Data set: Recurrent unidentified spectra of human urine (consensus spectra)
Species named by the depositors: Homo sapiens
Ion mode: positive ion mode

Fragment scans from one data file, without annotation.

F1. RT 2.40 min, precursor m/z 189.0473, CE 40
[
(56.9650,10%)
(83.0131,3%)
(90.0177,3%)
(101.0200,15%)
(105.0703,4%)
(118.0465,5%)
(119.0306,100%)
(129.0149,3%)
(137.0411,21%)
(147.0255,10%)
]

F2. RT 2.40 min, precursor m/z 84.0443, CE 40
[
(56.0499,18%)
(57.0451,1%)
(84.0443,100%)
]

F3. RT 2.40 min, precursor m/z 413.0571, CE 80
[
(116.9662,48%)
(135.0553,11%)
(136.0393,13%)
(165.9978,13%)
(175.9821,30%)
(177.9979,29%)
(181.9899,13%)
(193.9926,20%)
(202.9930,25%)
(208.0084,11%)
(221.0035,100%)
(233.0033,22%)
(236.9984,35%)
(251.0140,56%)
]

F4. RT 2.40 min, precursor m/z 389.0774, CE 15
[
(237.0185,53%)
(255.0291,100%)
(273.0397,9%)
(389.0785,15%)
]

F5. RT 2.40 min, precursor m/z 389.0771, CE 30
[
(84.9596,28%)
(102.9702,7%)
(209.0232,6%)
(227.0336,11%)
(237.0182,52%)
(255.0288,100%)
(273.0394,10%)
]

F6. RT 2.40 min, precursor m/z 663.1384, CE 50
[
(157.0341,10%)
(167.0316,100%)
(185.0299,28%)
(199.0214,11%)
(201.0069,14%)
(203.0399,15%)
(219.0170,11%)
(227.0399,10%)
(247.0455,24%)
(256.0128,11%)
(257.0160,9%)
(265.0562,15%)
(293.0505,21%)
(311.0612,14%)
]

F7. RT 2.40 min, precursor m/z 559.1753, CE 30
[
(73.0837,5%)
(186.0773,5%)
(204.2530,5%)
(239.1003,100%)
(313.0283,5%)
(314.0846,21%)
(315.0884,29%)
(343.0639,9%)
(399.3985,5%)
(457.8089,5%)
(484.0317,5%)
(516.0466,5%)
(553.4649,5%)
(555.3788,5%)
]

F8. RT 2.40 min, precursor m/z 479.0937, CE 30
[
(187.0029,46%)
(205.0136,26%)
(214.9978,46%)
(219.0178,25%)
(233.0085,92%)
(243.0176,40%)
(243.0296,48%)
(256.9970,29%)
(261.0410,46%)
(271.0129,44%)
(275.0206,29%)
(289.0229,23%)
(299.0076,100%)
(317.0184,34%)
]

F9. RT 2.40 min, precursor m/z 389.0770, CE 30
[
(84.9594,43%)
(102.9699,10%)
(114.0657,7%)
(153.0656,10%)
(209.0231,11%)
(223.9897,10%)
(227.0337,15%)
(237.0181,72%)
(239.9626,16%)
(255.0286,100%)
(273.0390,9%)
(300.9941,8%)
(304.9558,15%)
(346.9666,9%)
]

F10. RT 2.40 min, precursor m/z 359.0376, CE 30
[
(98.9753,7%)
(144.9806,7%)
(155.0015,6%)
(173.0123,6%)
(182.9965,29%)
(183.0221,24%)
(201.0071,83%)
(210.9918,8%)
(219.0177,100%)
(229.0021,9%)
(237.0282,8%)
(243.0175,35%)
(261.0287,18%)
(271.0132,14%)
]

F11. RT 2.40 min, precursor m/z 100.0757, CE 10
[
(100.0758,100%)
]

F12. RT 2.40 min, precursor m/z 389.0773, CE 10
[
(237.0185,42%)
(255.0290,79%)
(273.0397,7%)
(343.0512,4%)
(371.0301,3%)
(389.0777,100%)
]

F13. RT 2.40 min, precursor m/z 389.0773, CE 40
[
(84.9599,100%)
(102.9705,29%)
(120.9811,12%)
(201.0072,3%)
(209.0233,17%)
(211.0756,6%)
(227.0339,34%)
(229.0861,7%)
(237.0184,27%)
(245.0445,4%)
(255.0290,51%)
(273.0397,5%)
]

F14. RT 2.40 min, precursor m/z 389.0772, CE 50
[
(56.9647,6%)
(84.9597,100%)
(102.9702,27%)
(120.9808,11%)
(209.0232,13%)
(227.0338,28%)
(245.0446,4%)
(255.0288,5%)
]

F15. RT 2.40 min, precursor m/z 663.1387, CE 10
[
(343.0638,100%)
(487.0934,3%)
]

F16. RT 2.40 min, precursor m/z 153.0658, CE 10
[
(152.0707,3%)
(153.0659,100%)
]

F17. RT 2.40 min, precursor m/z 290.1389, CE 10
[
(168.1020,3%)
(290.1387,100%)
]

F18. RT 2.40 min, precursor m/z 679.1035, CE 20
[
(225.0072,10%)
(232.9970,8%)
(243.0178,11%)
(273.0283,6%)
(299.0076,93%)
(317.0182,26%)
(327.0389,14%)
(341.0182,18%)
(345.0495,15%)
(359.0288,100%)
(377.0394,46%)
(391.0188,9%)
(445.0294,14%)
(503.0712,35%)
]

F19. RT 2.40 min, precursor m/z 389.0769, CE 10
[
(237.0178,47%)
(255.0285,90%)
(256.0321,5%)
(273.0391,9%)
(344.9822,5%)
(389.0766,100%)
]

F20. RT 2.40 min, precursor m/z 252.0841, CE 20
[
(104.1070,1%)
(123.0291,1%)
(152.0708,2%)
(188.0921,1%)
(204.0635,1%)
(206.0927,1%)
(206.1177,1%)
(208.0143,1%)
(228.9136,1%)
(229.0385,2%)
(234.0744,2%)
(235.1079,1%)
(247.0490,1%)
(252.0846,100%)
]

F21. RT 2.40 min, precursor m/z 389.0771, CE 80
[
(56.9649,45%)
(70.0653,6%)
(84.9599,100%)
(102.9704,30%)
(120.9810,13%)
(124.0071,5%)
(166.0176,3%)
(184.0281,3%)
(227.0339,7%)
]

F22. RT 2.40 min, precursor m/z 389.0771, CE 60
[
(56.9649,11%)
(70.0653,3%)
(84.9599,100%)
(102.9704,25%)
(120.9809,12%)
(209.0234,8%)
(227.0339,20%)
(245.0446,5%)
]

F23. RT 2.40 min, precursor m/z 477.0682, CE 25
[
(209.0601,81%)
(214.0214,100%)
(227.0707,92%)
(232.0318,64%)
(245.0812,6%)
(253.0500,78%)
(271.0605,16%)
(276.0218,20%)
(297.0397,28%)
(299.0741,42%)
(343.0633,26%)
(345.0432,7%)
(387.0538,53%)
(477.0678,10%)
]

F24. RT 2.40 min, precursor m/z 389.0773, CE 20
[
(237.0185,48%)
(255.0291,100%)
(273.0397,10%)
]

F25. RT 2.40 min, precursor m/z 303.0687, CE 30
[
(85.0280,15%)
(116.0703,7%)
(126.0546,20%)
(127.0362,100%)
(144.0651,3%)
(172.9519,4%)
(174.0134,3%)
(181.0105,6%)
(199.0211,19%)
(222.0436,8%)
(223.0472,4%)
(303.0690,4%)
]

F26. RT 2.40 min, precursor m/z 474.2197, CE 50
[
(112.0507,100%)
]

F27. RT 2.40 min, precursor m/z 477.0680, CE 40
[
(124.0072,10%)
(142.0178,78%)
(146.9790,20%)
(160.0283,80%)
(164.9895,13%)
(178.0389,6%)
(186.0076,27%)
(204.0182,11%)
(209.0600,74%)
(214.0213,100%)
(227.0705,85%)
(232.0317,60%)
(245.0811,5%)
(253.0499,13%)
]

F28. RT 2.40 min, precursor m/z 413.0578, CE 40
[
(135.0554,5%)
(224.9960,16%)
(233.0039,21%)
(243.0064,4%)
(251.0143,100%)
(260.9988,9%)
(279.0093,46%)
(367.0521,10%)
(385.0622,8%)
]

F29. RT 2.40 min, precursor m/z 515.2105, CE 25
[
(112.0507,100%)
(258.1088,14%)
]

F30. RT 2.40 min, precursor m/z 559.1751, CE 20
[
(239.1005,100%)
(314.0851,5%)
(315.0885,6%)
(343.0639,7%)
(383.1303,5%)
]

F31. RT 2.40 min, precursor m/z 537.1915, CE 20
[
(280.0906,100%)
]

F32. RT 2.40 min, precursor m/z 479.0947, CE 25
[
(187.0032,17%)
(205.0136,11%)
(214.9978,24%)
(225.0072,13%)
(233.0085,50%)
(243.0174,15%)
(243.0298,31%)
(256.9964,11%)
(261.0408,32%)
(271.0129,16%)
(275.0198,56%)
(299.0078,100%)
(317.0187,32%)
(359.0288,29%)
]

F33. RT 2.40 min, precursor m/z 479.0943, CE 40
[
(182.9968,25%)
(187.0030,85%)
(201.0076,84%)
(205.0135,54%)
(214.9979,25%)
(219.0181,100%)
(233.0085,47%)
(243.0178,50%)
(243.0299,31%)
(256.9973,22%)
(261.0262,25%)
(261.0417,18%)
(271.0131,48%)
(289.0235,19%)
]

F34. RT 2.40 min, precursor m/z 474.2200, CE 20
[
(112.0508,100%)
(258.1087,21%)
]

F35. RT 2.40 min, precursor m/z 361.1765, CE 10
[
(185.0926,1%)
(361.1764,100%)
]

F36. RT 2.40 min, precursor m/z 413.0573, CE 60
[
(135.0554,7%)
(136.0396,4%)
(181.9900,3%)
(202.9931,4%)
(208.0085,7%)
(221.0036,17%)
(224.9958,11%)
(233.0036,28%)
(236.9986,8%)
(243.0062,4%)
(251.0142,100%)
]

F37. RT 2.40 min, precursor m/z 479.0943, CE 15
[
(243.0298,5%)
(261.0398,5%)
(275.0192,35%)
(293.0296,9%)
(299.0068,14%)
(303.0503,4%)
(329.0298,5%)
(341.0190,4%)
(359.0288,34%)
(377.0395,10%)
(419.0616,100%)
(437.0724,6%)
]

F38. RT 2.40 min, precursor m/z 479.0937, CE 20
[
(214.9978,14%)
(229.0484,11%)
(233.0084,29%)
(243.0294,24%)
(261.0402,28%)
(275.0191,100%)
(293.0296,24%)
(299.0071,81%)
(317.0179,23%)
(329.0297,13%)
(341.0185,12%)
(359.0285,73%)
(377.0396,26%)
(419.0614,61%)
]

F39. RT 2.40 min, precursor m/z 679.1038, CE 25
[
(225.0071,12%)
(232.9970,10%)
(238.9865,9%)
(243.0177,19%)
(255.0177,9%)
(256.9970,14%)
(271.0127,17%)
(299.0076,100%)
(317.0182,33%)
(327.0389,20%)
(341.0182,13%)
(345.0495,15%)
(359.0288,44%)
(377.0394,20%)
]

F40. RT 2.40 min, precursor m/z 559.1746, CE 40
[
(151.0843,14%)
(167.0315,7%)
(197.0893,5%)
(213.1086,6%)
(239.1002,100%)
(315.0887,3%)
]

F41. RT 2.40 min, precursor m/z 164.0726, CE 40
[
(90.0370,6%)
(100.0754,100%)
(141.0240,7%)
]

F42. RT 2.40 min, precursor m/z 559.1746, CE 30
[
(167.0315,4%)
(239.1002,100%)
(314.0847,8%)
(315.0881,9%)
(343.0631,6%)
]

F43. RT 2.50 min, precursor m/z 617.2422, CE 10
[
(136.8309,2%)
(187.0715,2%)
(189.0872,19%)
(294.1598,2%)
(295.8369,2%)
(397.1156,2%)
(408.9035,2%)
(411.1506,11%)
(429.1608,9%)
(433.8264,2%)
(468.2791,2%)
(563.9227,2%)
(599.2292,6%)
(617.2415,100%)
]

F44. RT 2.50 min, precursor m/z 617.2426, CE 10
[
(89.8832,2%)
(121.8704,2%)
(131.1587,2%)
(187.0713,3%)
(189.0872,15%)
(237.7923,2%)
(255.1266,2%)
(312.8493,2%)
(374.0928,2%)
(411.1515,9%)
(419.0617,2%)
(429.1637,7%)
(599.2317,5%)
(617.2421,100%)
]

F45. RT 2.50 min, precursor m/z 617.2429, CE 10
[
(125.0271,2%)
(174.1618,2%)
(187.0714,4%)
(189.0873,22%)
(193.1047,2%)
(207.1171,3%)
(282.1174,2%)
(331.1293,3%)
(411.1518,9%)
(429.1620,6%)
(599.2325,5%)
(600.9412,2%)
(612.5138,3%)
(617.2422,100%)
]

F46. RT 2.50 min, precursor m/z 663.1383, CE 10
[
(343.0637,100%)
]

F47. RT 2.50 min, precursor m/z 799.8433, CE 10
[
(77.8796,6%)
(149.9069,6%)
(150.8976,6%)
(169.0349,6%)
(172.8938,6%)
(185.0529,6%)
(272.0675,6%)
(303.9369,5%)
(445.0969,6%)
(481.9073,6%)
(498.8813,6%)
(586.5244,6%)
(790.2607,6%)
(799.8434,100%)
]

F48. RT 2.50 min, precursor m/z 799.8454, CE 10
[
(64.0553,6%)
(68.0628,6%)
(114.0666,6%)
(119.9669,6%)
(166.9801,6%)
(230.2020,5%)
(486.4710,7%)
(524.8022,6%)
(540.2608,5%)
(556.2839,6%)
(611.9219,6%)
(702.2505,7%)
(723.7522,6%)
(799.8442,100%)
]

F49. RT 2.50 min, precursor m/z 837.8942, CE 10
[
(57.0204,4%)
(74.0603,70%)
(91.0247,4%)
(138.0241,5%)
(272.8979,5%)
(339.6614,6%)
(343.0922,5%)
(518.8246,5%)
(524.0535,11%)
(545.3717,5%)
(558.8859,37%)
(686.7939,8%)
(755.1754,5%)
(777.8618,100%)
]

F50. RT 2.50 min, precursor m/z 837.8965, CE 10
[
(74.0603,73%)
(77.9979,5%)
(94.0585,5%)
(194.9954,5%)
(322.3624,5%)
(326.1104,6%)
(327.3162,5%)
(410.7718,5%)
(524.0546,9%)
(525.2191,5%)
(534.3801,5%)
(558.8854,37%)
(686.7993,12%)
(777.8613,100%)
]

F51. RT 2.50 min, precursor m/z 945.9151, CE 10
[
(169.0611,100%)
(777.8637,3%)
]

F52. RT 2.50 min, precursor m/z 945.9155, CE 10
[
(169.0611,100%)
(777.8669,4%)
]

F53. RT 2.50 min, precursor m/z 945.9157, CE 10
[
(169.0609,100%)
(777.8609,6%)
]

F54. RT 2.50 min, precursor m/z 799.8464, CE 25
[
(412.9641,9%)
(413.9714,100%)
(418.1232,4%)
(431.9816,11%)
(502.0096,3%)
(505.0336,8%)
(528.0250,3%)
(540.8773,4%)
(546.0349,3%)
(671.9315,10%)
(799.8486,4%)
]

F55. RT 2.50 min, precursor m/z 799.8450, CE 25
[
(74.0602,3%)
(92.0706,3%)
(178.2278,7%)
(259.0712,4%)
(300.9593,6%)
(358.9268,3%)
(385.9764,6%)
(412.9636,9%)
(413.9716,100%)
(431.9829,5%)
(505.0361,6%)
(540.8762,3%)
(649.9446,3%)
(671.9335,7%)
]

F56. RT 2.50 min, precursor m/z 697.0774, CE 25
[
(296.9911,4%)
(327.0018,3%)
(343.0116,3%)
(345.0123,100%)
(377.0024,19%)
]

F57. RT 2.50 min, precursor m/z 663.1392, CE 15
[
(112.0880,5%)
(128.1206,5%)
(160.0101,4%)
(189.0207,5%)
(221.9757,5%)
(259.0146,5%)
(263.1856,5%)
(287.6883,5%)
(297.3578,5%)
(308.2741,5%)
(315.8989,5%)
(343.0640,100%)
(487.0585,6%)
(601.9447,5%)
]

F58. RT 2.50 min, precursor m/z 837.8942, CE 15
[
(70.9969,4%)
(74.0603,100%)
(203.8510,3%)
(221.0161,4%)
(369.1735,4%)
(467.8840,3%)
(489.9798,3%)
(524.0536,6%)
(558.8862,95%)
(685.6179,3%)
(686.8000,9%)
(765.6889,3%)
(777.8614,10%)
(787.9474,3%)
]

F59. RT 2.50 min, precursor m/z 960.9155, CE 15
[
(166.0501,4%)
(184.0608,100%)
]

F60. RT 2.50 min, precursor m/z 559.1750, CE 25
[
(167.0312,3%)
(208.0276,4%)
(239.1000,100%)
(314.0844,22%)
(315.0877,18%)
(326.0474,3%)
(343.0633,5%)
]

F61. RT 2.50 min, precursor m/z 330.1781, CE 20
[
(114.0665,100%)
(117.0852,3%)
(227.0482,12%)
(288.0219,13%)
(330.1757,7%)
]

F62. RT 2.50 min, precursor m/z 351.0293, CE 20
[
(175.0870,6%)
(178.2285,8%)
(186.0221,5%)
(211.0395,80%)
(229.0500,100%)
(230.0106,4%)
(248.0202,5%)
(248.9018,6%)
(262.0002,8%)
(266.9858,6%)
(267.7126,4%)
(290.9965,89%)
(304.9182,5%)
(309.0069,45%)
]

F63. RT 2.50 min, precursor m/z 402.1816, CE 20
[
(132.0118,4%)
(175.1230,6%)
(178.2272,7%)
(209.1286,4%)
(211.1446,73%)
(221.1291,6%)
(254.0345,3%)
(264.1348,100%)
(281.1614,7%)
(335.0126,3%)
(342.0147,10%)
(342.1487,31%)
(360.0247,35%)
(402.1793,7%)
]

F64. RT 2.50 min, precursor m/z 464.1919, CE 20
[
(63.9916,2%)
(169.1161,1%)
(203.0359,1%)
(206.9994,1%)
(207.8202,1%)
(207.8851,1%)
(275.0201,1%)
(288.1591,6%)
(290.0560,1%)
(312.8196,2%)
(342.9908,2%)
(374.2215,1%)
(430.9868,2%)
(464.1920,100%)
]

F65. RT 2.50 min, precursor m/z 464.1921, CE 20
[
(86.9893,4%)
(137.1761,2%)
(153.8297,4%)
(178.2263,13%)
(184.9530,3%)
(215.7536,4%)
(228.2007,4%)
(249.2911,3%)
(288.1603,7%)
(363.2136,4%)
(427.7992,3%)
(464.1927,100%)
]

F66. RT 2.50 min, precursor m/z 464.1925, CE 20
[
(107.1412,1%)
(134.0635,1%)
(187.9366,2%)
(191.2342,2%)
(243.2428,1%)
(288.1601,7%)
(290.7731,2%)
(325.3513,2%)
(337.4087,2%)
(378.9936,2%)
(425.2788,2%)
(464.1926,100%)
]

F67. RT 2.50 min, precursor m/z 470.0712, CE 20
[
(187.0028,14%)
(214.9975,24%)
(233.0082,50%)
(248.0343,14%)
(252.0181,15%)
(260.9922,20%)
(266.0455,34%)
(275.0191,44%)
(322.0236,60%)
(364.0325,27%)
(382.0441,24%)
(410.0398,100%)
(424.0641,23%)
(428.0482,21%)
]

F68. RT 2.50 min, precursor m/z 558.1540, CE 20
[
(296.0743,4%)
(314.0848,100%)
(354.1119,8%)
(558.1534,31%)
]

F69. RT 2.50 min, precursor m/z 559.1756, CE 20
[
(239.1004,100%)
(314.0846,15%)
(315.0884,16%)
(330.9951,3%)
(343.0643,9%)
(383.1306,3%)
(386.0680,5%)
(457.0268,4%)
]

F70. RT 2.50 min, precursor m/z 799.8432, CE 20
[
(114.0656,6%)
(178.2116,8%)
(178.2316,8%)
(285.7650,6%)
(412.9631,9%)
(413.9711,100%)
(418.1227,10%)
(431.9818,9%)
(502.0069,6%)
(505.0354,28%)
(546.0359,9%)
(627.9010,6%)
(671.9324,59%)
(799.8447,34%)
]

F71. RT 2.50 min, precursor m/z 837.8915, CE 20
[
(74.0603,53%)
(413.9709,4%)
(531.8984,13%)
(541.8823,10%)
(558.8865,100%)
(559.1355,3%)
(631.9401,4%)
(686.7997,6%)
]

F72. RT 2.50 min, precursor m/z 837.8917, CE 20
[
(74.0603,59%)
(413.9703,4%)
(430.9732,8%)
(531.9006,13%)
(541.8839,9%)
(558.8866,100%)
(631.9407,5%)
(686.7992,6%)
]

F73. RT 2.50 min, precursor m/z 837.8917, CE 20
[
(74.0603,54%)
(430.9748,8%)
(531.8998,17%)
(541.8843,6%)
(558.8865,100%)
(631.9396,4%)
(686.7987,7%)
]

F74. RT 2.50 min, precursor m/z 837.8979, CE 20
[
(56.0496,3%)
(74.0603,52%)
(413.9709,4%)
(430.9743,9%)
(487.0241,3%)
(531.8985,15%)
(541.8840,7%)
(558.8865,100%)
(631.9380,4%)
(686.7986,6%)
]

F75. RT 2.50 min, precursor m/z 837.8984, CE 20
[
(74.0603,62%)
(173.9794,3%)
(335.9360,3%)
(430.9719,8%)
(531.8992,14%)
(541.8840,8%)
(558.8865,100%)
(595.7451,3%)
(628.0931,4%)
(635.6180,4%)
(668.9177,4%)
(686.8000,8%)
(726.0092,4%)
(801.8306,4%)
]

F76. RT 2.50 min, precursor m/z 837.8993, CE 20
[
(74.0603,52%)
(177.0902,4%)
(264.9845,4%)
(290.9947,3%)
(390.7834,3%)
(430.9735,7%)
(485.8318,4%)
(486.1127,3%)
(487.0224,4%)
(531.8982,12%)
(540.8781,6%)
(541.8819,6%)
(558.8860,100%)
(686.7943,4%)
]

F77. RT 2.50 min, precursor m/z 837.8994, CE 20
[
(74.0603,57%)
(384.9674,3%)
(413.9693,4%)
(430.9740,5%)
(432.9877,3%)
(485.8341,3%)
(531.8982,12%)
(541.8835,7%)
(558.8864,100%)
(566.9350,3%)
(686.7986,8%)
(777.8660,3%)
]

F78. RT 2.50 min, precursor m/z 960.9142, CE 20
[
(166.0503,12%)
(184.0609,100%)
]

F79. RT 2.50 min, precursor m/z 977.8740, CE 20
[
(76.8756,5%)
(178.2272,9%)
(194.1633,6%)
(200.9772,8%)
(201.0371,100%)
(206.9955,6%)
(310.3561,5%)
(402.7099,6%)
(503.2486,5%)
(505.1659,6%)
(538.6552,6%)
(747.2208,5%)
(930.0561,6%)
(947.1624,5%)
]

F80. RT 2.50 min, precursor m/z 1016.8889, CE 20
[
(74.0602,5%)
(119.0161,10%)
(122.0272,100%)
(132.0115,21%)
(162.0218,4%)
(192.0325,75%)
(240.0359,69%)
(240.0870,7%)
(558.8859,9%)
]

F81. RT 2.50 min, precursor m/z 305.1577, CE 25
[
(70.0652,1%)
(84.9598,1%)
(116.9973,1%)
(135.0080,1%)
(157.0175,1%)
(175.0280,1%)
(181.0241,1%)
(220.0088,1%)
(241.0527,2%)
(255.0175,1%)
(259.2428,1%)
(265.0021,1%)
(279.9214,1%)
(305.1577,100%)
]

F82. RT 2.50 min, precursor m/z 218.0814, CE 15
[
(218.0815,100%)
(218.1387,1%)
]

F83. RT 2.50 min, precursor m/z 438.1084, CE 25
[
(114.0666,100%)
(174.0078,6%)
(192.0184,3%)
(408.4088,7%)
(417.4139,6%)
(438.1088,21%)
]

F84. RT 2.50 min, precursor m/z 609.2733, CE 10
[
(68.0962,5%)
(168.1414,5%)
(180.8918,4%)
(186.9036,5%)
(225.8601,4%)
(246.1212,5%)
(249.1207,6%)
(391.6621,4%)
(433.0747,6%)
(503.6044,5%)
(542.1874,4%)
(609.2733,100%)
]

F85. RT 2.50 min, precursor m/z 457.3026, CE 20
[
(229.1550,100%)
]

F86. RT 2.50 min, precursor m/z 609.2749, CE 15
[
(180.9308,2%)
(183.1793,3%)
(216.7884,3%)
(217.9539,3%)
(292.0448,3%)
(305.6929,3%)
(309.2693,3%)
(359.4113,3%)
(363.9825,2%)
(556.6516,3%)
(560.3752,3%)
(587.1688,2%)
(600.2672,3%)
(609.2744,100%)
]

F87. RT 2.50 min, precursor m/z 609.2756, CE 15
[
(69.8797,2%)
(83.9187,2%)
(131.1523,2%)
(137.0986,2%)
(151.9104,2%)
(261.8477,3%)
(413.4679,2%)
(550.3649,2%)
(580.6223,2%)
(609.2739,100%)
]

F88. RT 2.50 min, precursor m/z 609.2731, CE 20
[
(178.2273,9%)
(210.8557,5%)
(231.9394,6%)
(273.8604,6%)
(304.7043,6%)
(374.0546,6%)
(409.9757,5%)
(458.9834,5%)
(493.9438,4%)
(507.2365,6%)
(550.5610,6%)
(609.2743,100%)
]

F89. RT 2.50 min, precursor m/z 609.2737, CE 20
[
(85.1156,4%)
(129.1021,7%)
(145.0970,7%)
(177.1823,4%)
(185.8927,4%)
(261.8221,5%)
(353.0676,9%)
(373.3669,4%)
(386.4510,4%)
(516.2438,8%)
(576.5208,4%)
(600.2701,6%)
(600.7642,7%)
(609.2732,100%)
]

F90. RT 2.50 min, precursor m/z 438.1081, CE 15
[
(114.0663,100%)
(174.0074,4%)
(349.8865,4%)
(358.8920,6%)
(399.4024,6%)
(408.4078,30%)
(408.9092,4%)
(417.4131,27%)
(417.9146,4%)
(426.4183,4%)
(438.1078,92%)
]

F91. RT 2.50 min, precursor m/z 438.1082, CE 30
[
(114.0662,100%)
(174.0075,6%)
(192.0181,3%)
]
